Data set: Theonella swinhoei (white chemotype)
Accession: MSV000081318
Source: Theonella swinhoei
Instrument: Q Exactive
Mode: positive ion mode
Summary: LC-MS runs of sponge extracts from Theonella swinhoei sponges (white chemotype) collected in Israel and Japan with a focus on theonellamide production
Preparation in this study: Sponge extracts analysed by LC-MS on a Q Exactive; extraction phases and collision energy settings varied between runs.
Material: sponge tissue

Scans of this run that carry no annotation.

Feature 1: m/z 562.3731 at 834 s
mz,intensity
86.0970,2
104.1073,95
105.1104,2
132.1018,26
178.1069,5
184.0730,2
311.2567,14
562.3726,100

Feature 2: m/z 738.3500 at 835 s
mz,intensity
120.9661,3
133.0859,4
155.0701,12
164.0082,9
169.0857,3
237.2208,4
239.2369,3
311.2581,4
549.4872,100
550.4908,38
575.5040,3
597.4836,7

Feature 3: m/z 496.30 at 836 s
mz,intensity
104.1073,19
109.1015,4
155.0104,4
184.0731,100
185.0766,6
220.2134,5
247.2052,6
248.2086,13
322.2448,6
341.2675,27
341.3052,16
342.2706,6
354.2714,4
355.3196,4

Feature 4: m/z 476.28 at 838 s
mz,intensity
104.1071,6
120.9661,8
133.0856,3
164.0079,10
168.0781,100
169.0818,5
255.1202,3
312.2606,12
335.2563,9
419.2515,3
432.2198,16
433.2242,3

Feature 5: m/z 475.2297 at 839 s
mz,intensity
81.0706,1
120.9662,12
145.9977,1
164.0081,14
168.0782,10
221.1170,1
255.1194,1
311.2576,16
312.2613,5
333.2381,2
431.2165,10
432.2183,3
475.2295,100

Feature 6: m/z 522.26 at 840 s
mz,intensity
86.0969,3
104.1073,16
184.0732,100
185.0766,5
461.2060,6
479.2162,29
480.2198,9
504.3435,4
522.2598,3

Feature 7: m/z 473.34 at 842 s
mz,intensity
67.0546,4
81.0701,4
85.0289,14
93.0701,4
95.0855,4
119.0851,3
120.9662,41
145.9971,4
164.0081,65
311.2574,69
333.2394,9
431.2162,100
456.2108,4
473.3424,21

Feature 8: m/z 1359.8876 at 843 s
mz,intensity
104.1074,6
154.0425,3
237.8831,4
691.4302,6
885.6748,4
1185.5262,4
1278.9645,5
1359.8903,100

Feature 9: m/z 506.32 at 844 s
mz,intensity
104.1072,59
105.1105,3
121.0677,2
168.0782,28
184.0731,100
185.0769,2
195.0027,9
313.2739,3
408.3380,2
462.2278,2
463.1561,2
463.2351,2
488.3151,8
506.3228,22

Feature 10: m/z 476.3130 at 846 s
mz,intensity
104.1074,3
120.9663,3
168.0782,100
169.0821,5
184.0731,23
312.2602,3
335.2572,4
435.1840,5
458.3012,10
459.3030,3

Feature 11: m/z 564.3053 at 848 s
mz,intensity
86.0969,25
95.0860,2
104.1072,3
146.9816,100
359.2573,13
360.2616,3
381.2393,35
382.2428,9
505.2316,39
506.2349,12
564.3052,4

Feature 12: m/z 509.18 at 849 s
mz,intensity
86.0969,3
104.1072,17
184.0730,100
492.3436,5
509.1769,4

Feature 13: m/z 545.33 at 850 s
mz,intensity
86.0969,7
98.9844,3
104.1072,4
124.9998,3
146.9816,5
184.0731,100
185.0766,38
186.0774,29
261.0360,3
485.2617,3
487.2855,4
526.3182,2

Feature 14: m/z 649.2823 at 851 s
mz,intensity
59.0498,5
86.0969,24
89.0603,5
104.1071,5
133.0857,10
146.9814,62
359.2560,10
360.2628,3
381.2403,29
382.2450,4
505.2308,100
506.2354,30
564.3075,31
565.3095,10

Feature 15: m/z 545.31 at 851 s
mz,intensity
86.0969,7
98.9846,3
104.1072,4
124.9998,2
146.9816,6
184.0730,100
185.0765,40
186.0774,30
261.0356,4
485.2615,4
487.2875,4

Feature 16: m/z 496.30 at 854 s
mz,intensity
76.0762,2
86.0968,3
104.1073,16
184.0731,100
185.0769,6
327.2883,2
341.2667,7
341.3043,16
342.3076,5
355.2817,2
355.3201,4
435.1865,2
478.3271,2

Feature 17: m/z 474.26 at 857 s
mz,intensity
120.9663,4
145.9974,3
164.0079,3
311.2574,7
413.2053,19
414.2084,5
431.2159,100
432.2193,21
474.2581,14

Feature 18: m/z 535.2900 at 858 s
mz,intensity
86.0968,3
104.1073,5
184.0731,100
447.1812,12
535.2869,52

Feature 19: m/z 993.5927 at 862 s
mz,intensity
86.0969,4
104.1073,75
105.1108,3
146.9816,3
184.0731,100
185.0768,4
505.2308,5
524.3129,12
542.3232,43
543.3262,13

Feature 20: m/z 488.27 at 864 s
mz,intensity
73.0291,9
89.0603,4
104.1073,4
120.9662,32
133.0857,6
177.1122,3
178.0238,6
311.2574,52
312.2608,12
321.1682,3
333.2385,10
334.2432,3
431.2163,100
432.2194,22

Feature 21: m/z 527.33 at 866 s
mz,intensity
86.0969,4
104.1074,3
146.9815,16
168.0782,100
169.0819,7
184.0730,5
323.2573,5
345.2392,4
469.2318,28
508.3173,2

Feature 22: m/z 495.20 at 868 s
mz,intensity
86.0970,2
104.1073,8
168.0782,2
184.0732,55
185.0767,2
221.1167,3
275.0888,3
341.3042,3
355.2834,17
409.1246,1
435.1914,1
495.1982,100

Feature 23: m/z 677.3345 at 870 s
mz,intensity
59.0500,5
87.0446,3
89.0601,5
133.0862,3
339.2506,6
361.0745,5
515.2819,100
516.2855,26
677.3342,85

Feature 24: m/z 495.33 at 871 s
mz,intensity
86.0968,3
104.1073,5
184.0731,100
185.0766,7
355.2835,4

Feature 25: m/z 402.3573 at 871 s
mz,intensity
85.0289,6
283.2626,100
284.2659,21
402.3567,23

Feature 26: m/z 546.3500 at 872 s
mz,intensity
86.0970,27
98.9846,28
104.1073,57
146.9816,100
184.0731,59
185.0767,19
186.0779,17
261.0366,28
341.3039,37
361.2726,21
486.2678,16
487.2820,97
488.2860,24
546.3545,43

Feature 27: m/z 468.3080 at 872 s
mz,intensity
58.0658,7
86.0970,5
104.1073,65
105.1106,3
184.0731,100
185.0768,4
285.2414,3
311.2572,4
312.2608,14
313.2637,3
326.3054,10
327.2834,5
450.2978,7
468.3048,7

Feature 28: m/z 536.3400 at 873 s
mz,intensity
86.0970,3
104.1074,12
184.0732,100
185.0768,5

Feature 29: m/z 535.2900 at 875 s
mz,intensity
86.0970,3
104.1073,12
184.0731,100
535.2871,39

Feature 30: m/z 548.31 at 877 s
mz,intensity
86.0970,4
89.0602,4
104.1073,14
133.0856,4
146.9815,4
176.9922,10
184.0732,100
185.0767,4
451.3635,3
461.2056,22
462.2098,6
488.2841,5
489.2353,11
548.3103,24
